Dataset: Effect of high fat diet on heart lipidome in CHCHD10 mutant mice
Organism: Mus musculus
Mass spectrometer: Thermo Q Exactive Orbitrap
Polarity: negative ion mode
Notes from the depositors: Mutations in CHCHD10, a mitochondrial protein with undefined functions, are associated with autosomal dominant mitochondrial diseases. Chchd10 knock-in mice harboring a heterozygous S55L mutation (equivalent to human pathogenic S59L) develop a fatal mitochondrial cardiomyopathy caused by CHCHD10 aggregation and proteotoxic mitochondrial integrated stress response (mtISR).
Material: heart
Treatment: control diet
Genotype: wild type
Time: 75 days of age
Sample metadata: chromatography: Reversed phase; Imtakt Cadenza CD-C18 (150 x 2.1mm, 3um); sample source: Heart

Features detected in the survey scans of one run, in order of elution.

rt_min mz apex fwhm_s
8.74 389.2096 5.1e4 11
8.74 623.4444 4.7e4 7
8.76 339.2003 4.6e5 11
8.76 293.1763 2.9e5 13
8.76 297.1533 2.4e5 11
8.76 466.1670 1.8e5 10
8.76 231.9319 1.6e5 12
8.76 481.3334 1.3e5 11
8.76 265.1483 1.1e5 10
8.76 364.2116 1.0e5 10
8.76 363.2104 1.0e5 10
8.76 457.1139 9.4e4 11
8.76 440.0752 8.9e4 11
8.76 427.1641 8.0e4 11
8.76 236.1057 7.6e4 15
8.76 470.1615 6.3e4 8
8.76 455.1133 5.8e4 11
8.76 439.1919 5.8e4 10
8.76 451.1155 4.8e4 11
8.76 367.2646 4.8e4 15
8.78 499.3649 9.5e4 10
8.78 534.1547 9.2e4 11
8.78 473.2834 7.4e4 13
8.78 642.3972 6.1e4 10
8.78 242.9438 6.0e4 79
8.78 378.9189 5.0e4 12
8.78 310.9315 5.0e4 18
8.80 379.1582 1.3e5 12
8.80 995.1944 1.0e5 7
8.80 561.3588 6.7e4 9
8.80 500.0866 5.1e4 11
8.80 817.4020 4.7e4 7
8.82 578.3492 2.9e5 10
8.82 299.2596 1.6e5 10
8.82 551.3301 1.4e5 9
8.82 1012.1846 7.7e4 9
8.82 515.3532 5.8e4 9
8.91 971.5078 1.9e5 10
8.93 825.1096 4.7e5 10
8.93 797.1144 1.3e5 18
